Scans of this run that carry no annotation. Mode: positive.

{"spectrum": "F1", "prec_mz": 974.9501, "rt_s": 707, "mz_array": [145.1363, 158.9992, 159.0206, 227.0048, 363.0090, 411.7165, 431.0169, 432.0262, 434.8055, 494.6785, 499.0200, 528.3652, 529.3539, 533.3226, 557.2153, 567.0161, 568.0383, 588.3859, 615.4109, 635.0316, 703.0280, 771.0460, 839.0409, 841.0336, 868.5056, 893.3286, 907.0305, 929.4218, 930.4172, 932.1301, 954.1044, 970.9545, 971.7830, 971.9566, 972.7906, 972.9706], "intensity_array": [11, 14, 10, 100, 60, 11, 62, 11, 12, 19, 30, 10, 10, 12, 10, 26, 12, 18, 12, 18, 18, 20, 34, 10, 11, 10, 31, 10, 11, 10, 10, 19, 54, 14, 23, 13]}

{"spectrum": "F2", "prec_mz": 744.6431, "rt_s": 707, "mz_array": [141.0854, 175.1844, 195.0993, 205.1353, 206.1439, 207.1568, 227.0038, 243.0162, 244.1905, 251.1490, 292.1714, 306.1928, 308.2232, 310.2253, 317.2505, 381.2719, 405.0098, 463.3343, 464.3435, 553.4910, 575.4955, 577.5108, 589.5895, 630.5388, 632.5547, 633.5829, 634.5898, 635.5129, 635.5978, 636.5314, 666.6873, 687.6458, 688.6606, 709.5530, 741.9785, 742.6961], "intensity_array": [13, 13, 11, 41, 12, 15, 39, 11, 12, 67, 14, 15, 12, 15, 17, 12, 13, 13, 13, 15, 41, 13, 12, 32, 22, 18, 19, 30, 12, 29, 17, 51, 17, 12, 19, 100]}

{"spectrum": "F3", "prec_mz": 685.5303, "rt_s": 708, "mz_array": [161.1903, 183.1486, 227.0594, 231.0796, 300.0632, 311.3535, 329.2831, 341.1349, 395.0880, 415.2453, 431.1189, 457.0610, 486.6681, 499.8204, 551.8285, 552.6050, 580.7268, 593.1935, 595.5667, 634.3777, 635.1720, 647.9365, 651.1785, 665.7867, 667.8026, 672.6108, 680.5173, 682.4556, 682.5440, 683.0173], "intensity_array": [44, 43, 90, 43, 43, 58, 42, 42, 51, 48, 100, 48, 46, 52, 59, 46, 59, 58, 60, 43, 51, 70, 48, 45, 43, 44, 46, 52, 48, 45]}

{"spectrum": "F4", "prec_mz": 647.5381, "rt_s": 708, "mz_array": [149.1342, 165.1392, 167.1431, 195.1560, 213.1768, 214.1734, 227.0586, 235.1706, 260.7339, 335.3905, 363.1000, 364.1705, 365.3634, 368.4032, 369.3743, 423.3954, 424.4079, 431.1162, 445.3054, 476.5506, 477.5432, 480.5613, 511.1748, 535.5773, 535.6274, 536.5871, 537.5951, 538.5965, 589.7309, 591.6721, 609.7629, 611.8094, 644.6876, 644.7653, 645.7233, 645.8145], "intensity_array": [32, 33, 28, 38, 71, 32, 27, 32, 33, 28, 28, 31, 32, 27, 32, 83, 29, 28, 32, 30, 42, 33, 34, 100, 43, 32, 54, 30, 58, 42, 28, 38, 32, 42, 28, 36]}

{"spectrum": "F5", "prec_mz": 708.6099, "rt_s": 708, "mz_array": [135.1177, 227.0620, 243.1404, 288.2305, 295.0806, 295.2584, 333.3739, 363.1115, 365.1170, 383.3154, 384.3252, 402.4230, 431.1145, 439.4169, 440.4166, 470.1667, 495.3178, 495.5036, 496.5048, 496.9629, 508.8372, 515.9069, 520.4701, 551.5886, 552.5987, 552.6768, 553.6303, 575.3856, 607.6852, 608.6887, 623.6837, 652.1796, 663.7678, 664.7764, 665.7859, 705.8199], "intensity_array": [9, 15, 9, 8, 8, 9, 9, 7, 13, 8, 8, 8, 16, 16, 19, 8, 8, 100, 25, 8, 8, 9, 10, 63, 19, 9, 9, 11, 19, 15, 9, 8, 67, 41, 11, 11]}

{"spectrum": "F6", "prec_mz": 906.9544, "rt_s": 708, "mz_array": [159.0410, 195.9177, 227.0586, 228.0659, 295.0814, 296.1519, 321.8982, 363.1013, 397.0610, 405.0980, 431.1220, 474.4583, 499.1455, 500.1408, 501.1475, 520.8562, 567.1678, 591.5124, 610.5742, 635.1872, 703.2040, 771.2208, 772.2205, 785.9929, 825.9693, 826.9142, 827.9398, 839.2375, 857.2375, 874.5056, 885.9907, 886.0816, 886.9783, 887.9763, 903.9935, 904.9954], "intensity_array": [25, 11, 100, 9, 14, 10, 13, 79, 9, 9, 15, 8, 12, 17, 9, 10, 23, 8, 8, 42, 18, 34, 12, 9, 10, 11, 14, 10, 8, 12, 20, 9, 11, 9, 35, 15]}

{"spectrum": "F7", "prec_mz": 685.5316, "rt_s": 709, "mz_array": [227.0595], "intensity_array": [100]}

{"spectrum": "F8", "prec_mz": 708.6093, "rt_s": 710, "mz_array": [123.1345, 227.0600, 328.2369, 353.0135, 357.1924, 383.3254, 433.1246, 437.9186, 438.3895, 439.3611, 439.4155, 485.4752, 495.5025, 496.5081, 496.5882, 497.5082, 497.5621, 506.9538, 527.1454, 551.5057, 551.5945, 552.6019, 553.6000, 607.6843, 608.6859, 609.6923, 612.7169, 663.6882, 663.7731, 664.7760, 665.7820, 673.8051, 705.3450, 705.7441, 705.9373, 706.8300], "intensity_array": [5, 15, 6, 5, 5, 8, 5, 5, 6, 8, 41, 6, 100, 37, 5, 15, 6, 6, 5, 6, 59, 31, 8, 36, 7, 8, 5, 6, 97, 46, 14, 9, 5, 5, 6, 10]}

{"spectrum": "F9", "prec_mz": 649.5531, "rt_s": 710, "mz_array": [149.1295, 167.1486, 195.1563, 213.1778, 214.1799, 221.2582, 227.0596, 227.0819, 243.0355, 311.2233, 321.0207, 361.3730, 365.3693, 379.0747, 419.3001, 425.4408, 431.1190, 431.1507, 446.1131, 448.1196, 449.1244, 478.5504, 479.5535, 490.0518, 516.3917, 535.5770, 536.5822, 536.6580, 537.5915, 538.6049, 589.7239, 612.2192, 612.8105, 616.2006, 646.8943, 647.7585], "intensity_array": [10, 13, 7, 12, 8, 7, 19, 7, 6, 7, 8, 11, 10, 8, 7, 7, 11, 12, 8, 6, 7, 13, 7, 8, 6, 29, 12, 7, 10, 8, 19, 8, 8, 6, 8, 100]}

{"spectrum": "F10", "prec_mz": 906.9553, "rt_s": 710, "mz_array": [87.9724, 159.0406, 162.1829, 227.0591, 249.2627, 253.8597, 293.1011, 295.0853, 362.2667, 363.1014, 364.1028, 431.1229, 459.1186, 459.4497, 499.1414, 567.1594, 591.5437, 625.2169, 635.1868, 636.1878, 647.3348, 650.1590, 703.2003, 771.2253, 772.2246, 825.9390, 854.9455, 855.9748, 885.9797, 886.9763, 887.9847, 888.9784, 889.2147, 903.9964, 904.0987, 905.0105], "intensity_array": [7, 8, 10, 100, 7, 8, 8, 10, 7, 33, 12, 22, 7, 7, 10, 13, 7, 9, 24, 9, 7, 7, 20, 21, 8, 8, 9, 7, 18, 21, 11, 7, 7, 33, 7, 20]}

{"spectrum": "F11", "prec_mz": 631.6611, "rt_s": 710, "mz_array": [91.0194, 159.0374, 199.0596, 212.1597, 226.9799, 227.0614, 243.7931, 295.1048, 363.1012, 364.1182, 382.4234, 431.1218, 432.1226, 499.1397, 500.1527, 530.7852, 535.1326, 561.6508, 563.9128, 567.1707, 587.6804, 595.7816, 599.6506, 613.8951, 629.8452, 630.1592], "intensity_array": [8, 39, 10, 11, 11, 97, 9, 8, 74, 9, 11, 100, 8, 22, 6, 8, 9, 9, 9, 9, 9, 9, 13, 10, 9, 8]}

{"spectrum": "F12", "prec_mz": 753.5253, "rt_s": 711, "mz_array": [159.0384, 181.9039, 216.1800, 227.0619, 228.0641, 250.2602, 257.0894, 291.1110, 345.0921, 352.2810, 395.0296, 431.1268, 432.1145, 448.1211, 494.7565, 496.5292, 509.8222, 572.6636, 575.6878, 613.0966, 685.6487, 685.7673, 686.7686, 687.7737, 689.8407, 690.4160, 695.6968, 703.7870, 703.8394, 709.7216, 710.7296, 711.7166, 712.7221, 749.8720, 750.8588, 751.8841], "intensity_array": [7, 6, 7, 13, 6, 5, 6, 5, 7, 7, 6, 5, 6, 6, 6, 6, 6, 6, 6, 6, 6, 100, 72, 11, 6, 6, 6, 5, 6, 22, 33, 47, 20, 21, 9, 8]}

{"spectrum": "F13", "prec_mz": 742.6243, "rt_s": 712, "mz_array": [131.1514, 187.1720, 189.1778, 201.0461, 205.1893, 226.8481, 227.0619, 233.1889, 251.2116, 269.2311, 308.2973, 311.2647, 333.3529, 335.3038, 405.1069, 439.3530, 463.4553, 515.5766, 520.5278, 523.4944, 573.6706, 575.6290, 607.2452, 609.1800, 630.6910, 631.7095, 632.7344, 635.6762, 673.1855, 684.8479, 685.7596, 685.8466, 686.7752, 687.8163, 739.9152, 739.9635], "intensity_array": [19, 16, 26, 25, 26, 16, 32, 38, 100, 30, 27, 17, 18, 17, 22, 17, 17, 23, 16, 22, 15, 27, 22, 24, 20, 23, 21, 35, 16, 39, 24, 42, 20, 51, 18, 15]}

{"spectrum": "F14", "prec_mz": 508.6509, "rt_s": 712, "mz_array": [141.0262, 159.0371, 214.0865, 227.0603, 229.1656, 320.9174, 371.3443, 372.3423, 381.3927, 441.5087, 453.3913, 505.5701, 506.7556, 506.8117], "intensity_array": [61, 75, 77, 86, 100, 88, 61, 65, 88, 84, 88, 63, 49, 54]}

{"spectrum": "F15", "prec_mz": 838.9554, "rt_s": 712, "mz_array": [86.0727, 135.1594, 159.0383, 172.2020, 173.0075, 174.2124, 175.2091, 176.2157, 177.2183, 227.0587, 228.0651, 243.0413, 254.0911, 254.2149, 325.2393, 363.1011, 425.3378, 429.8328, 431.1195, 432.1226, 448.1289, 499.1393, 510.2890, 567.1601, 569.1797, 587.2456, 635.1816, 636.1837, 637.1876, 681.0372, 702.7720, 703.1974, 704.2047, 731.8860, 771.2264, 773.3317], "intensity_array": [6, 6, 19, 5, 5, 11, 20, 6, 9, 100, 5, 8, 7, 6, 7, 16, 5, 6, 26, 8, 6, 13, 6, 30, 9, 5, 12, 13, 9, 7, 5, 38, 6, 6, 14, 6]}

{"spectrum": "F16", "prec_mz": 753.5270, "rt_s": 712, "mz_array": [94.1084, 135.1155, 227.0615, 234.1933, 252.2003, 253.2164, 275.2902, 294.2676, 304.2642, 363.0951, 364.1025, 365.1060, 398.6774, 428.4101, 431.1158, 448.1163, 517.6043, 572.6437, 583.5755, 672.2139, 675.1227, 685.7650, 686.0074, 686.7723, 687.7659, 694.6757, 709.7184, 710.7255, 711.7226, 712.7306, 713.7329, 749.8543, 750.7603, 750.8663, 751.7892, 751.9366], "intensity_array": [12, 6, 6, 6, 5, 5, 5, 5, 6, 8, 6, 5, 5, 6, 8, 8, 5, 6, 7, 7, 6, 100, 5, 48, 37, 8, 25, 12, 8, 7, 5, 19, 5, 6, 6, 7]}

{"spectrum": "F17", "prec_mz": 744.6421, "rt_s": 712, "mz_array": [161.1727, 187.1632, 201.0519, 205.1845, 215.1682, 223.1994, 227.0598, 233.1923, 244.2499, 251.2108, 252.2107, 269.2285, 270.2298, 308.2969, 348.3103, 360.3971, 403.3950, 460.4813, 463.4336, 515.5822, 516.5813, 572.6702, 575.6311, 593.6547, 627.7542, 631.7057, 633.7156, 635.6790, 663.7825, 685.7698, 685.8597, 687.8132, 688.8270, 709.7209, 742.6693, 742.8794], "intensity_array": [18, 19, 9, 27, 13, 14, 24, 37, 12, 100, 19, 42, 9, 20, 14, 9, 18, 13, 12, 11, 11, 18, 28, 9, 10, 13, 13, 19, 10, 13, 18, 37, 13, 23, 10, 28]}

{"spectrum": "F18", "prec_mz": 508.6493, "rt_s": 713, "mz_array": [198.2402, 227.0567, 270.0932, 305.1294, 323.0173, 324.1739, 325.9864, 371.3358, 440.3627, 505.7503, 506.5725, 506.8135], "intensity_array": [96, 100, 89, 87, 85, 91, 78, 63, 87, 85, 94, 78]}

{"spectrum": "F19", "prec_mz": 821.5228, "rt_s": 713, "mz_array": [135.1525, 136.1564, 146.1832, 157.1571, 158.1621, 159.0368, 161.1790, 162.1903, 163.1953, 187.0868, 217.0293, 227.0586, 233.1026, 266.0939, 280.2834, 308.2914, 337.3112, 342.9317, 431.1147, 448.1205, 452.4926, 459.0584, 473.1415, 488.5543, 489.5536, 519.2496, 635.7629, 650.7422, 668.1582, 685.7627, 686.7701, 687.7651, 704.8088, 738.9200, 758.0024, 818.0980], "intensity_array": [9, 8, 6, 9, 6, 10, 12, 7, 20, 9, 6, 35, 8, 7, 7, 8, 7, 9, 7, 6, 6, 7, 9, 9, 7, 9, 8, 6, 6, 100, 57, 12, 7, 7, 8, 7]}

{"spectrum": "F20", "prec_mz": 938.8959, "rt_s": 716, "mz_array": [63.0691, 144.0635, 159.0476, 227.0597, 228.0592, 243.0416, 277.2758, 277.3076, 279.2316, 295.0770, 312.0781, 363.0963, 364.1163, 375.4176, 392.3633, 402.1393, 431.1217, 478.4959, 499.1429, 503.4818, 506.1429, 567.1499, 595.5193, 607.5466, 635.1809, 640.5659, 685.7656, 699.6177, 703.2018, 771.2209, 787.9153, 825.1113, 881.0858, 907.2832, 920.1689, 936.0522], "intensity_array": [9, 10, 12, 100, 9, 11, 19, 16, 15, 18, 9, 24, 10, 10, 11, 9, 28, 9, 9, 20, 9, 19, 9, 11, 11, 11, 9, 21, 18, 17, 11, 10, 15, 11, 9, 15]}

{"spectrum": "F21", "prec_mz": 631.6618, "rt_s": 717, "mz_array": [125.9470, 159.0399, 197.1824, 204.7849, 214.2613, 217.0267, 226.0064, 227.0597, 295.0820, 295.2044, 297.0714, 327.0588, 354.3203, 357.0835, 363.1002, 364.0984, 395.1602, 417.7488, 430.4362, 431.1212, 475.9435, 499.1359, 499.2076, 524.5392, 536.5937, 548.7291, 567.1641, 593.1368, 627.4341, 627.7833, 629.1806, 629.4003, 629.5950, 629.7435, 629.8323], "intensity_array": [9, 37, 11, 7, 13, 8, 9, 100, 28, 9, 10, 9, 9, 11, 87, 8, 10, 10, 8, 79, 10, 37, 7, 11, 10, 8, 17, 8, 8, 7, 8, 7, 7, 17, 11]}

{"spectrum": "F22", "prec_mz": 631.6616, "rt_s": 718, "mz_array": [99.8756, 159.0398, 169.9890, 189.7786, 194.9441, 227.0606, 228.0622, 253.7266, 295.0780, 301.3721, 363.1013, 363.1690, 364.1066, 415.3718, 430.3492, 431.1201, 433.1454, 466.7510, 499.1425, 499.7012, 501.4381, 523.3498, 565.8432, 571.1544, 573.9122, 574.1221, 576.0650, 582.9415, 598.1746, 609.6018, 613.8644, 614.8696, 619.7483, 628.3717, 628.6830, 629.8524], "intensity_array": [7, 41, 8, 7, 6, 100, 6, 8, 8, 6, 65, 11, 6, 6, 7, 56, 7, 6, 14, 7, 6, 7, 7, 6, 6, 6, 8, 7, 8, 6, 9, 7, 7, 7, 8, 9]}

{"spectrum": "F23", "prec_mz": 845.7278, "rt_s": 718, "mz_array": [177.1827, 201.2366, 211.1635, 227.0578, 233.1904, 251.2094, 279.2203, 279.2715, 280.2253, 282.2903, 297.2344, 300.3000, 301.3112, 318.3237, 328.3055, 346.3345, 364.3445, 372.3460, 376.1315, 403.4257, 490.8984, 581.5424, 670.7754, 671.7408, 673.7901, 717.6212, 765.1172, 782.9742, 783.9395, 785.9653, 786.0390, 786.9826, 819.5856, 842.9864, 843.0923, 843.9818], "intensity_array": [19, 18, 21, 35, 49, 19, 100, 25, 31, 17, 58, 20, 19, 22, 17, 30, 19, 17, 20, 20, 20, 18, 24, 32, 22, 20, 19, 19, 24, 48, 19, 33, 19, 72, 19, 43]}

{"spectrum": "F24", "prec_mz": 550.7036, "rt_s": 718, "mz_array": [183.0897, 227.0566, 228.0639, 277.2857, 307.2860, 371.3250, 464.7404, 482.7510, 492.7885, 508.7924, 508.8046, 518.3298, 533.7108, 547.6816, 548.6166], "intensity_array": [84, 67, 75, 81, 67, 68, 70, 82, 47, 60, 49, 89, 67, 100, 96]}

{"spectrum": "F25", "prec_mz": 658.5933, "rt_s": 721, "mz_array": [133.1410, 151.1463, 159.0246, 161.1392, 163.1536, 179.1573, 189.1457, 197.1727, 207.1632, 225.1836, 226.1874, 227.0626, 243.2040, 246.2081, 247.2932, 325.2465, 353.0680, 377.3743, 419.4041, 432.4401, 433.4520, 434.4684, 437.4246, 457.0633, 467.5704, 489.5543, 490.5568, 510.5148, 544.6298, 546.6412, 547.6404, 549.6033, 550.6039, 601.7363, 602.7336, 656.8019], "intensity_array": [9, 12, 10, 24, 8, 59, 10, 12, 36, 100, 16, 11, 15, 9, 8, 8, 8, 26, 8, 9, 8, 13, 38, 12, 8, 46, 27, 8, 8, 16, 8, 81, 18, 49, 11, 76]}

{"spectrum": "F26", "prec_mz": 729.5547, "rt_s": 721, "mz_array": [159.0364, 184.9829, 207.1654, 225.1782, 227.0590, 244.0576, 297.2533, 330.2563, 356.1851, 431.1299, 488.5464, 549.6120, 593.1209, 601.7378, 602.7195, 658.8281, 661.7841, 662.7864, 663.7958, 683.8310, 684.6433, 685.5969, 685.7678, 686.7696, 687.7726, 688.7844, 727.8512, 727.9667], "intensity_array": [5, 3, 3, 5, 11, 3, 3, 4, 3, 8, 3, 4, 5, 4, 4, 4, 24, 12, 4, 4, 3, 3, 100, 70, 21, 4, 9, 3]}

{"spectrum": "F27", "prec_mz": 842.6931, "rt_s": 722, "mz_array": [164.9964, 227.0614, 228.0641, 229.0692, 233.2245, 249.2661, 251.2075, 279.2203, 280.2206, 295.0858, 297.2385, 300.3055, 318.3182, 328.3095, 346.3291, 363.1023, 364.3477, 365.3424, 431.1237, 446.3909, 499.1401, 558.5767, 567.1696, 610.7008, 635.1896, 674.7912, 703.2032, 705.2042, 730.8083, 731.8167, 733.8253, 771.2307, 782.9318, 783.9388, 785.9640, 786.9811], "intensity_array": [8, 57, 8, 11, 8, 7, 13, 100, 14, 8, 36, 14, 14, 10, 44, 10, 14, 12, 15, 8, 10, 9, 29, 14, 14, 7, 12, 12, 11, 11, 10, 8, 31, 13, 31, 8]}

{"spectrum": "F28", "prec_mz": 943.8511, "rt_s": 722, "mz_array": [159.0446, 201.0729, 227.0599, 228.0683, 277.2361, 285.3186, 292.0764, 295.0802, 363.1085, 374.3360, 392.3675, 393.3736, 411.0665, 431.1237, 474.1430, 477.4517, 499.1393, 501.5142, 506.5240, 525.4803, 598.7544, 607.6819, 635.1714, 699.6260, 768.8811, 806.0730, 831.9856, 832.1025, 832.9893, 840.2419, 877.0880, 881.0800, 941.1377, 941.9924, 942.1532, 942.3455], "intensity_array": [26, 26, 72, 24, 27, 26, 28, 34, 30, 25, 43, 24, 33, 63, 27, 31, 36, 24, 28, 35, 26, 24, 46, 29, 34, 27, 31, 24, 25, 26, 28, 43, 71, 32, 100, 25]}

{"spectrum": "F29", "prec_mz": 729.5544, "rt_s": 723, "mz_array": [97.1119, 151.0734, 197.1936, 198.1732, 207.2335, 225.1840, 227.0591, 243.2000, 321.0245, 333.3674, 363.1009, 431.1213, 435.0949, 460.1132, 489.5535, 563.1996, 601.7346, 602.7424, 658.8158, 659.8257, 661.7825, 662.7906, 663.7913, 681.8698, 683.2947, 685.4718, 685.6644, 685.7681, 686.7699, 687.7756, 688.7631, 693.1543, 695.1788, 699.8263, 726.0872, 727.8776], "intensity_array": [3, 3, 4, 4, 4, 6, 10, 4, 3, 5, 6, 12, 4, 4, 4, 5, 8, 4, 3, 4, 26, 26, 8, 4, 4, 4, 4, 100, 73, 28, 7, 4, 4, 4, 4, 8]}

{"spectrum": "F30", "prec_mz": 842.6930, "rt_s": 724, "mz_array": [159.0409, 205.1826, 227.0615, 228.0618, 233.1895, 243.1750, 254.2748, 261.1960, 267.1961, 279.2206, 280.2290, 282.2823, 297.2408, 300.3032, 318.3241, 329.3161, 346.3300, 347.3311, 363.1010, 364.3485, 431.1217, 499.1414, 567.1621, 635.1767, 670.7538, 703.2021, 704.2195, 731.8079, 734.8407, 771.2291, 782.9382, 783.1950, 783.9409, 785.9643, 786.9758, 787.9989], "intensity_array": [22, 11, 96, 17, 28, 11, 24, 12, 12, 100, 17, 12, 60, 23, 14, 13, 57, 40, 39, 15, 65, 22, 39, 12, 16, 22, 11, 16, 11, 13, 43, 11, 38, 11, 12, 17]}

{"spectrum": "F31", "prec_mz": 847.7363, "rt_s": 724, "mz_array": [147.1573, 191.2209, 207.2110, 223.1989, 224.1993, 227.0604, 228.0668, 233.1907, 251.2077, 269.2271, 279.2211, 280.2246, 293.2408, 297.2383, 298.2447, 299.0748, 301.3029, 302.3127, 363.0982, 432.4122, 449.4281, 516.5771, 561.6125, 673.7929, 674.8957, 733.8310, 781.9587, 783.9449, 784.9575, 785.9673, 786.9699, 787.9799, 843.9775, 845.0011, 845.9103, 846.0162], "intensity_array": [6, 5, 5, 6, 5, 14, 6, 10, 9, 5, 45, 18, 6, 18, 10, 6, 5, 5, 8, 5, 6, 5, 6, 7, 5, 6, 6, 8, 7, 15, 9, 6, 13, 15, 7, 100]}

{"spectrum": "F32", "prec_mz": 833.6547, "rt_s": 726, "mz_array": [149.0883, 151.1712, 159.0462, 173.1596, 189.2168, 217.0251, 227.0595, 256.2122, 259.2194, 263.2508, 266.0877, 277.2445, 313.1340, 321.3026, 346.3319, 357.3203, 363.0963, 365.1177, 389.0345, 431.1232, 446.3276, 498.8160, 499.1414, 527.1638, 529.3599, 557.1326, 567.1656, 631.9102, 635.1906, 670.8372, 703.1975, 722.7710, 773.8806, 830.0074, 830.9877, 831.9794], "intensity_array": [7, 10, 9, 14, 9, 8, 100, 8, 12, 9, 7, 17, 9, 7, 9, 9, 35, 9, 9, 23, 8, 7, 13, 7, 8, 9, 22, 9, 8, 7, 25, 8, 13, 9, 9, 16]}

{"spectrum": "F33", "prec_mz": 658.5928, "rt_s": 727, "mz_array": [133.1264, 136.1476, 159.0415, 161.1381, 179.1554, 189.1442, 197.1765, 207.1623, 225.1829, 226.0516, 226.1882, 227.0600, 243.2026, 283.1176, 316.2387, 317.3264, 322.2860, 368.1487, 377.3727, 434.4610, 435.4662, 437.4296, 438.4250, 484.9457, 489.5516, 490.5636, 544.6233, 546.6407, 547.6434, 549.6035, 550.6141, 601.7339, 602.7320, 634.7313, 656.8086, 656.9186], "intensity_array": [16, 7, 10, 7, 18, 9, 13, 30, 100, 6, 6, 13, 11, 7, 6, 8, 7, 6, 25, 35, 8, 26, 10, 6, 23, 10, 7, 28, 24, 43, 19, 39, 14, 7, 29, 8]}

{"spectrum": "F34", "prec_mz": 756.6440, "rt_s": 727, "mz_array": [159.0399, 202.2606, 216.2448, 227.0601, 228.2481, 232.2409, 256.2558, 274.2771, 285.2683, 292.2964, 302.2832, 317.3237, 320.3024, 321.3070, 360.3177, 363.0951, 379.0760, 410.3652, 423.9813, 431.1254, 465.2437, 472.4923, 473.4936, 534.1396, 575.7270, 584.6746, 644.7251, 645.7427, 686.7690, 696.1827, 696.8522, 697.8557, 698.8529, 701.9354, 711.7231, 712.7232], "intensity_array": [16, 10, 12, 19, 19, 10, 33, 22, 11, 18, 57, 15, 100, 29, 13, 17, 10, 12, 13, 18, 10, 15, 12, 10, 10, 33, 36, 25, 13, 11, 22, 18, 13, 11, 19, 17]}

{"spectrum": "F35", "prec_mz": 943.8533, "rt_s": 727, "mz_array": [159.0358, 180.2193, 201.0472, 207.2338, 227.0579, 314.3229, 344.0950, 363.0956, 370.6969, 372.4352, 388.4310, 419.1870, 421.0598, 431.1262, 466.7692, 480.7509, 499.1446, 507.5450, 567.1509, 569.1782, 631.6557, 635.1837, 695.1694, 699.6137, 703.1782, 719.8161, 831.9963, 832.9970, 834.0574, 844.9758, 884.0717, 938.7292, 940.0593, 941.1382, 942.0640, 942.1516], "intensity_array": [40, 30, 23, 22, 69, 24, 23, 25, 25, 22, 24, 22, 24, 52, 26, 24, 36, 25, 34, 24, 28, 44, 24, 24, 23, 34, 52, 53, 28, 24, 24, 24, 23, 100, 40, 86]}

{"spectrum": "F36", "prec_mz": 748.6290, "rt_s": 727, "mz_array": [155.1419, 157.0603, 159.0388, 186.7771, 201.1862, 205.1728, 227.0620, 233.2097, 243.0359, 244.0642, 251.2121, 252.2074, 253.2232, 269.2278, 295.0852, 318.8779, 337.1477, 363.1107, 391.3633, 431.1198, 447.1044, 473.1300, 494.8061, 554.6682, 627.7623, 635.7448, 667.8630, 687.7876, 688.8495, 693.6801, 709.7274, 710.7281, 711.7319, 712.7175, 744.8945, 746.9186], "intensity_array": [10, 8, 12, 9, 8, 8, 19, 9, 9, 17, 23, 8, 9, 17, 10, 9, 13, 13, 9, 22, 9, 10, 9, 9, 13, 10, 10, 9, 16, 9, 100, 26, 24, 8, 8, 10]}

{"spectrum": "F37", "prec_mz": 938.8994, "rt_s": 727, "mz_array": [88.0492, 120.8460, 159.0384, 199.1331, 218.2311, 227.0599, 247.2059, 256.2924, 277.3167, 295.0861, 302.3312, 336.3952, 359.1183, 363.1003, 374.3411, 431.1175, 499.1427, 538.1451, 545.6474, 546.6383, 567.1588, 593.2056, 635.1825, 636.2167, 694.6617, 699.6221, 754.0694, 765.4107, 816.1146, 829.0690, 831.9974, 857.3867, 871.6916, 881.1052, 894.7100, 907.2788], "intensity_array": [8, 13, 19, 13, 11, 100, 9, 9, 9, 11, 9, 10, 10, 35, 10, 30, 16, 8, 9, 8, 13, 11, 16, 9, 9, 8, 11, 11, 12, 9, 12, 8, 10, 8, 9, 10]}

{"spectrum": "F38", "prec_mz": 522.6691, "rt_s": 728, "mz_array": [92.1154, 123.1446, 184.9382, 231.1211, 235.0441, 290.2229, 298.3458, 317.9973, 320.9434, 388.9509, 456.9454, 479.8270, 489.4229, 492.6691, 519.4515, 519.5511, 519.9688, 520.4001, 520.6044, 520.7023, 520.8815], "intensity_array": [28, 25, 40, 26, 28, 30, 34, 24, 33, 33, 28, 35, 33, 26, 28, 26, 24, 44, 17, 100, 28]}

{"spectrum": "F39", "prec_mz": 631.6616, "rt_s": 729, "mz_array": [132.0968, 158.9635, 226.9502, 227.9517, 243.9360, 286.3274, 287.1261, 292.9250, 294.9364, 325.3188, 362.9258, 363.9200, 384.9158, 405.1347, 422.8945, 430.9128, 431.9297, 452.2567, 498.9014, 510.5593, 518.9849, 566.8882, 572.0526, 591.3817, 599.1798, 627.3441, 628.3813, 628.8903, 629.3703, 629.4488, 629.5052], "intensity_array": [7, 39, 100, 7, 6, 7, 10, 7, 16, 7, 93, 12, 6, 6, 6, 51, 8, 9, 14, 6, 7, 8, 9, 7, 6, 6, 7, 6, 59, 6, 8]}

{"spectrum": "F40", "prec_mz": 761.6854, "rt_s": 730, "mz_array": [147.8933, 158.9626, 168.7929, 174.9344, 216.9273, 225.1555, 226.9500, 228.1397, 246.1479, 265.1077, 309.9196, 320.1568, 321.1460, 327.9841, 362.9308, 405.1974, 430.9082, 451.7405, 472.2735, 490.8662, 512.9769, 522.5909, 535.2462, 535.3201, 557.7959, 585.3873, 629.3595, 645.4326, 647.4503, 648.4440, 697.5134, 701.4909, 747.0240, 757.5355, 758.5522, 759.5714], "intensity_array": [5, 6, 4, 5, 4, 4, 8, 8, 5, 7, 6, 4, 5, 5, 13, 6, 6, 4, 4, 5, 4, 5, 5, 11, 4, 9, 4, 9, 16, 14, 9, 4, 5, 39, 12, 100]}

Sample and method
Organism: Cyanobacteria
Mass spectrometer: maXis
Preparation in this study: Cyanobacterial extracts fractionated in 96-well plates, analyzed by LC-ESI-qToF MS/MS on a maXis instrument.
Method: LC-ESI-qToF MS/MS, maXis
Study: Cyanobacteria
Repository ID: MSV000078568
